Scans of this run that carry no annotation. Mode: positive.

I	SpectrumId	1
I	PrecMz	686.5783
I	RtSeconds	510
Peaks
343.0217  1
385.3291  14
391.2805  1
651.4037  6
669.5926  5
669.6090  3
684.2701  5
686.5736  100
$$$$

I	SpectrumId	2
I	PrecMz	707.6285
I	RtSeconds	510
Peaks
59.0592  20
59.0637  20
59.0703  21
184.0715  64
317.2081  100
317.2333  8
413.2682  56
414.2704  26
574.4842  10
630.6194  33
$$$$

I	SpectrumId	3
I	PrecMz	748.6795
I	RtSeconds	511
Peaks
100.1133  11
184.0731  26
262.2500  13
263.2570  10
364.2625  40
385.2728  98
459.3115  6
508.2703  4
607.5026  28
607.5510  11
607.5742  5
613.6116  10
630.6142  26
631.6207  100
648.6293  9
649.6288  42
688.5282  5
748.6755  62
$$$$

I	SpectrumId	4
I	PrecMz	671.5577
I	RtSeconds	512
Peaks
669.4238  2
671.5578  100
$$$$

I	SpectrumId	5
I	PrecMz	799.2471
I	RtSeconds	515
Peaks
59.0621  2
133.0865  4
137.1346  1
184.0698  11
300.2036  1
391.2818  18
392.2800  3
799.2371  100
$$$$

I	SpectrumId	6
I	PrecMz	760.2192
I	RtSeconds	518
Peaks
86.0968  3
124.9978  3
184.0721  34
184.1024  2
185.0775  9
281.0493  9
283.0466  15
355.0792  2
417.0378  2
429.0895  4
431.0870  9
504.1031  6
505.1129  4
760.2150  100
$$$$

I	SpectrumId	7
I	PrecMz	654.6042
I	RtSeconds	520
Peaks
71.0913  4
81.0723  3
88.1151  3
100.1132  2
325.2132  3
339.2908  40
341.2996  5
353.3091  11
355.3192  47
381.3332  5
487.3586  6
581.2327  13
619.5466  21
619.5731  73
637.2996  37
637.5781  13
654.6003  100
$$$$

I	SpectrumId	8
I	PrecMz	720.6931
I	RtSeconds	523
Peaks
133.0848  3
184.0713  9
296.2968  9
453.3715  12
579.5330  100
605.5491  23
703.4971  11
703.5693  9
720.6901  57
$$$$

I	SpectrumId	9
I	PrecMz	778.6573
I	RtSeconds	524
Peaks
184.0856  7
193.0220  6
221.0461  14
385.2806  6
387.2842  23
392.2917  6
425.3245  6
461.2894  11
473.3223  25
551.4913  5
637.5119  6
637.5343  6
663.6194  5
725.6100  7
725.6323  6
743.6132  69
761.6412  9
778.6494  100
$$$$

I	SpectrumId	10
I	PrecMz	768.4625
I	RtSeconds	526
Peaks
184.0733  7
467.3714  73
495.4046  47
579.5308  51
591.1889  7
599.4950  33
627.5349  55
647.5019  36
653.5500  10
768.4589  100
$$$$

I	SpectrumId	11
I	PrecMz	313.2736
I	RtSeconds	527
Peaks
65.0399  10
91.0551  100
149.0225  98
165.1047  3
183.1028  6
184.1053  10
205.0887  35
296.1674  4
313.2740  38
$$$$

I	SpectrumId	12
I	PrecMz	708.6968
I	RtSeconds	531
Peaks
59.0631  10
89.0623  5
133.0850  11
177.1116  10
233.1888  8
259.2044  5
275.2339  5
277.2163  27
321.2435  7
409.3405  4
579.3311  10
691.4642  100
708.6952  82
$$$$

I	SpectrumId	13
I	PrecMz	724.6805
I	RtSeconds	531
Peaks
88.1138  3
100.1127  25
165.0901  1
608.3907  7
633.6238  5
651.6636  5
664.4451  18
664.4664  19
707.4580  2
707.4919  30
707.5275  16
724.6799  100
$$$$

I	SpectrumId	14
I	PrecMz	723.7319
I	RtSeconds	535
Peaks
74.0959  8
184.0729  7
309.0406  9
551.3257  14
602.6082  9
607.4041  13
608.5666  48
632.6171  34
632.6489  39
663.4442  16
663.4623  54
705.6900  10
706.4338  17
706.4759  11
706.4919  48
706.5135  34
706.5355  22
723.7327  100
$$$$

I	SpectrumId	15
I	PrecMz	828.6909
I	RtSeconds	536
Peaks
88.1171  4
100.1091  11
146.9815  4
184.0734  28
197.0759  7
243.1335  4
339.2032  4
467.3618  5
478.3183  5
623.5037  4
630.6162  11
645.4803  74
651.5160  4
665.6245  9
687.6180  4
769.4731  100
811.6486  6
$$$$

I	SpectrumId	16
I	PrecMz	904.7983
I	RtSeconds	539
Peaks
88.1131  5
293.2106  5
359.0817  4
577.5211  11
605.4815  14
621.3080  9
627.5266  7
627.5474  4
631.4918  15
846.6849  3
887.5706  100
887.7240  10
$$$$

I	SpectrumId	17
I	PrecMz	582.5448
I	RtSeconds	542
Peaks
88.1133  5
95.0864  6
281.2440  37
309.2802  45
337.3088  5
337.3196  24
565.5721  10
582.5530  100
$$$$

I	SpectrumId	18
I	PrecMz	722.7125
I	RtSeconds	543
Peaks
59.0628  6
277.2204  1
423.3405  5
425.3860  1
479.3927  2
579.5401  1
581.5365  10
593.3045  2
607.5649  25
646.6486  4
663.4460  2
687.6396  4
704.6971  13
705.4312  4
705.4620  7
705.5037  9
705.5964  3
722.7123  100
$$$$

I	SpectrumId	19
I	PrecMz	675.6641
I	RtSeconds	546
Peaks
360.3511  22
640.6274  100
658.6407  3
675.6660  14
$$$$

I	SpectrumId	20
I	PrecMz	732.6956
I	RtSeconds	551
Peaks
74.0986  2
88.1133  12
133.0844  5
177.1128  4
184.0724  55
185.0745  7
337.2396  7
353.2193  3
361.3551  2
491.2894  3
547.3354  23
603.4046  6
641.6261  12
696.5858  11
714.6074  3
715.5163  5
715.5378  8
732.6919  100
$$$$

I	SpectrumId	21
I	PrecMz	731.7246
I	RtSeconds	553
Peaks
74.0996  8
184.0737  86
340.2928  3
360.3495  8
640.6271  100
731.7251  31
$$$$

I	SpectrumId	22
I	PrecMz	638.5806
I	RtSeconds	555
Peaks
223.0513  19
509.1626  5
509.1897  9
621.3118  100
638.5865  39
$$$$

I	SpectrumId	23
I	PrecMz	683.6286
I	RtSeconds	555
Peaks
584.5729  3
642.6198  9
683.6314  100
$$$$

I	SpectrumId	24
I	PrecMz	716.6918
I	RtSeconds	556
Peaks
59.0633  18
184.0750  1
575.5208  2
601.5228  5
716.6913  100
$$$$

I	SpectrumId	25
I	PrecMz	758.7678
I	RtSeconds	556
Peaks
100.1129  31
101.1152  5
184.0738  100
$$$$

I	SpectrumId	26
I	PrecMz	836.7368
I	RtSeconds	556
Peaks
184.0726  24
545.4488  4
547.4618  4
549.4772  4
549.4978  6
551.4985  4
563.4664  22
565.4865  7
651.5331  100
716.4425  5
716.4622  9
819.6768  3
819.7124  11
836.7276  55
$$$$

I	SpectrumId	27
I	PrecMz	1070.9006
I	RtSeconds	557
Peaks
59.0633  4
413.1747  6
413.2633  83
635.5315  8
635.5578  4
663.4519  13
679.6362  4
680.6228  100
1012.7968  3
$$$$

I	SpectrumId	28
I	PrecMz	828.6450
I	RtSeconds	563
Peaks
513.2379  14
623.4910  16
645.4633  32
645.4885  32
769.4581  12
769.4834  100
828.6408  94
$$$$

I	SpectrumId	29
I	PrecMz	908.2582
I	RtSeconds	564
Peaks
357.0657  14
430.0765  3
891.2058  2
908.2537  100
$$$$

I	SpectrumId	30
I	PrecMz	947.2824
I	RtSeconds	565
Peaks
59.0689  4
947.2822  100
$$$$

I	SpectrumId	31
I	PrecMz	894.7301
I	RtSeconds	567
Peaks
83.0871  1
100.1134  15
819.5527  1
834.5822  1
891.8753  1
894.7317  100
$$$$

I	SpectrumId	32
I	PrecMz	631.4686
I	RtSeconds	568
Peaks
197.0797  30
599.4404  5
631.4616  100
$$$$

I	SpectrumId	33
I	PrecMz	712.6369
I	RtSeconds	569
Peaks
197.0779  4
411.3506  15
439.3757  93
467.4093  55
495.4401  68
523.4901  8
551.4716  3
551.5016  24
551.5222  12
579.5323  8
579.5551  5
712.6341  100
$$$$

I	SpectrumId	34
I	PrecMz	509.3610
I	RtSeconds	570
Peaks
88.1128  4
118.1305  2
135.1197  2
149.1310  3
154.0635  2
169.0848  4
197.0797  28
203.1157  2
509.3597  100
$$$$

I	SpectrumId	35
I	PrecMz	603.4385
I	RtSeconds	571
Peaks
88.1147  2
135.1156  1
197.0838  9
235.0979  2
603.4410  100
$$$$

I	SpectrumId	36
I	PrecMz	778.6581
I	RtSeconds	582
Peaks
193.0160  4
221.0482  17
387.2862  4
392.2927  3
461.2923  6
473.3299  21
489.3248  5
491.3397  3
507.4344  9
519.4399  4
521.4594  4
535.4724  5
637.5300  5
725.6083  9
743.6191  80
761.6293  7
761.6570  4
778.6653  100
$$$$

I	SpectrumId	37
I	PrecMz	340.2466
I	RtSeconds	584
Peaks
57.0717  4
98.9748  6
102.1254  5
211.0965  13
213.1206  9
219.0532  2
340.2482  100
$$$$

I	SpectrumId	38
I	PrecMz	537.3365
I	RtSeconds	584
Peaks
281.0532  1
282.0433  3
282.0621  1
342.0167  3
416.0226  1
537.3387  100
$$$$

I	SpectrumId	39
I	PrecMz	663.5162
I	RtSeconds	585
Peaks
327.0908  3
383.1369  21
439.1957  9
495.2717  65
551.3065  17
551.3232  58
562.3959  32
576.4279  13
607.3843  100
645.6451  4
$$$$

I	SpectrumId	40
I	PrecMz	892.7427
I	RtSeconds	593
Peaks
323.0993  5
547.4753  15
575.3817  2
575.5011  2
577.5228  11
579.5340  2
601.5131  4
619.5143  7
619.5438  3
651.5422  2
793.5723  2
827.6666  2
834.6089  2
857.6827  7
857.7227  8
875.7104  7
875.7473  5
892.7487  100
$$$$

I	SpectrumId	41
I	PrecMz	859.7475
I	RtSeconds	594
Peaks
59.0627  3
758.5603  6
764.5104  5
794.5488  5
823.6016  2
859.7406  100
$$$$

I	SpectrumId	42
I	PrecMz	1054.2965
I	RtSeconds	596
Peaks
207.0325  1
221.0833  6
281.0507  7
355.0678  30
369.1219  1
415.0312  2
429.0852  9
503.0984  8
503.1256  6
577.1140  4
651.5153  2
1054.2887  100
$$$$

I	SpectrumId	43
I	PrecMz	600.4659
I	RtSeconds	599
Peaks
415.2517  52
600.4630  100
$$$$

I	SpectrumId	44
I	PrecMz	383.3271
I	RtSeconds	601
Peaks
81.0731  18
323.2316  49
338.9951  100
$$$$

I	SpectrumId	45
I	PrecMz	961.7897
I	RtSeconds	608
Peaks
523.4715  3
876.7188  18
876.7521  3
879.7302  3
879.7540  3
901.6484  4
901.6799  9
901.7069  3
901.7303  5
901.7683  5
903.7305  4
903.7572  6
917.7354  4
926.8052  6
944.7740  5
944.8104  7
958.7455  3
961.8038  100
$$$$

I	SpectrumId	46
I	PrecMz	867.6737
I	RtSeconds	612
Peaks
184.0698  48
809.5743  100
$$$$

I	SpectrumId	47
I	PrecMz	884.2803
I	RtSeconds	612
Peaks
563.4980  1
575.4858  6
575.5225  1
578.8126  6
579.8181  35
580.8145  16
580.8386  10
581.8163  2
581.8445  13
599.4995  4
610.8759  2
611.8820  20
612.8882  11
613.8947  5
884.2838  100
$$$$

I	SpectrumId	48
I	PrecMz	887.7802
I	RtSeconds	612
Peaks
59.0626  3
580.8289  3
581.8325  13
582.8373  22
583.8385  3
587.4980  2
589.5085  1
590.5093  3
590.5461  1
601.5101  2
607.5120  1
613.8757  4
613.9045  4
614.8722  4
614.8969  7
615.8943  4
786.5897  2
887.7744  100
$$$$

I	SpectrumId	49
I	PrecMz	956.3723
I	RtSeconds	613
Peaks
83.0929  17
88.1104  8
100.1122  100
101.1194  16
102.1264  34
938.7461  20
939.7193  20
939.7701  65
939.7965  34
953.7311  34
$$$$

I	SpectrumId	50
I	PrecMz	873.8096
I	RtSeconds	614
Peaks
263.2367  4
550.4910  4
573.4854  15
574.4910  28
575.5010  53
576.5028  100
577.5179  18
578.5225  27
599.4994  33
600.5020  75
601.5183  6
602.5187  11
838.7346  6
856.7409  42
$$$$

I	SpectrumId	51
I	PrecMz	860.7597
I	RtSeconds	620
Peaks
549.4914  5
551.4984  3
561.4833  13
563.4935  9
563.5114  7
565.5204  8
573.4922  3
575.4991  16
577.5188  6
587.5035  17
589.5072  3
589.5295  4
601.5111  4
603.5226  10
825.7388  3
842.8281  2
843.7292  6
860.7600  100
$$$$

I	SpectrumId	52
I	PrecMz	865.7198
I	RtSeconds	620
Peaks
864.7909  17
865.5734  8
865.5983  2
865.6399  20
865.7211  100
865.7841  37
$$$$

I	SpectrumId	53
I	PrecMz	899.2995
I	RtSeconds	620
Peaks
269.2275  8
287.2339  13
313.2681  18
339.2910  7
551.4995  49
552.4979  6
575.5001  9
577.5168  95
578.5146  11
578.5415  5
599.4999  24
600.5034  6
601.5151  4
625.5142  100
626.5170  12
863.7462  9
881.7530  40
882.7568  7
$$$$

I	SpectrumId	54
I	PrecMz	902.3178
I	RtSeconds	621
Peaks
552.4938  4
578.5243  8
580.5353  5
597.8595  54
598.8688  5
600.5068  8
601.4827  4
601.5127  42
602.5196  90
603.5317  20
604.5365  51
605.5363  5
613.8905  28
627.5049  3
628.5448  3
866.7573  4
884.7733  24
902.3223  100
$$$$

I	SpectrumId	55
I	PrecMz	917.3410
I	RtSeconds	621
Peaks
611.8782  7
612.8838  83
613.8906  48
614.8920  4
917.3419  100
$$$$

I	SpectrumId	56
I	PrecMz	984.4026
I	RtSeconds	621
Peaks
88.1139  12
100.1151  3
984.3997  100
$$$$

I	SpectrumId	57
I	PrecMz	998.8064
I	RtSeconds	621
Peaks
100.1132  37
651.5449  17
653.5394  56
697.5131  6
929.7275  7
998.7953  100
$$$$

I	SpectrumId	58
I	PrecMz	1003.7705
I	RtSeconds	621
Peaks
100.1117  2
102.1281  16
102.1366  5
921.2938  35
1003.7556  100
$$$$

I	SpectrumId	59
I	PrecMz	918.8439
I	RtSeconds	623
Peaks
612.8838  8
613.8891  100
614.8940  17
$$$$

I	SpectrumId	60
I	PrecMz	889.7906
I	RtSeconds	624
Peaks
59.0650  3
184.0719  1
589.5090  16
590.5234  22
602.5146  9
616.5164  5
788.6343  6
889.7892  100
$$$$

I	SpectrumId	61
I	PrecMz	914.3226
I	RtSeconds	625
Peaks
608.8556  5
609.8644  44
610.8704  47
611.8762  37
612.8823  21
613.8868  9
914.3235  100
$$$$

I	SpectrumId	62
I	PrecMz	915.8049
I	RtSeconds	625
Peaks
609.8625  5
610.8699  64
611.8761  100
612.8823  73
613.8876  28
614.8932  3
$$$$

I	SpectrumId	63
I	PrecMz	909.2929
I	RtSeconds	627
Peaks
599.5106  5
601.5125  6
601.5385  3
603.5342  11
604.8361  17
605.8383  14
606.8428  23
607.8469  7
607.8647  4
608.8532  4
609.8633  8
610.8641  6
610.8837  10
611.8677  4
612.8754  3
650.5204  5
651.5171  3
909.2823  100
$$$$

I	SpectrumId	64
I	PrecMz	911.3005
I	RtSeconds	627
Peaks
605.8403  3
605.8611  1
606.8495  14
607.8557  21
608.8603  17
609.8652  14
610.8734  12
611.8802  11
612.8826  3
613.8890  2
911.3044  100
$$$$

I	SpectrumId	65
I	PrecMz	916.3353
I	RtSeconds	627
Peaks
610.8693  6
611.8786  59
612.8839  51
613.8907  19
614.8872  2
916.3355  100
$$$$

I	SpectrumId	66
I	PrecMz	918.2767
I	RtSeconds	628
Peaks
612.8851  14
613.8900  100
614.8925  14
$$$$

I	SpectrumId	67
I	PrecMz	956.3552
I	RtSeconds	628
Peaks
59.0632  2
605.5405  3
605.5562  2
645.4752  2
956.3610  100
$$$$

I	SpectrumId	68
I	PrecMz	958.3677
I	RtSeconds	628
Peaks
59.0636  4
101.1168  1
956.7617  3
958.3721  100
$$$$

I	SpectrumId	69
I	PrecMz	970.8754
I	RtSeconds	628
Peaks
88.0772  1
88.1125  7
100.1144  2
373.2154  1
621.2927  2
845.5214  3
845.5543  4
875.6151  4
887.6216  1
905.6336  2
935.6749  1
935.7086  1
970.8657  100
$$$$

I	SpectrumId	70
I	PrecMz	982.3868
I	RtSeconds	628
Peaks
88.1133  16
100.1116  10
505.1027  17
696.5073  15
696.5379  10
697.5123  15
922.3240  12
982.3868  100
$$$$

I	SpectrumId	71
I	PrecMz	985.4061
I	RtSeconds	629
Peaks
88.0775  1
88.1143  14
100.1119  2
102.1256  1
919.2831  2
925.3269  2
985.4054  100
$$$$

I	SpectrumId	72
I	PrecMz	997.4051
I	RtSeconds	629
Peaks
88.1081  1
88.1155  1
89.1148  1
100.1113  7
102.1249  1
627.5024  1
915.2564  7
997.4086  100
$$$$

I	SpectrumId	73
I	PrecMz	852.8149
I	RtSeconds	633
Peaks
550.4900  4
551.4992  21
552.5042  55
553.5088  48
577.5161  28
578.5204  91
579.5242  100
$$$$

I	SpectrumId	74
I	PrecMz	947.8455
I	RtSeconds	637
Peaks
88.0771  11
88.1136  100
89.1167  7
327.2241  7
610.8832  6
611.8790  19
642.9294  9
643.5324  5
643.9263  17
643.9526  6
644.9429  12
645.9371  5
881.7467  19
$$$$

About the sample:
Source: Rattus norvegicus
Method: positive mode
Strain: low capacity runner (LCR)
Material: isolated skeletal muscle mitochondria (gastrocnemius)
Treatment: rest (no exercise)
Project: Metabolomics Workbench ST000671 - GNPS - LCR/HCR rat mitochondrial study
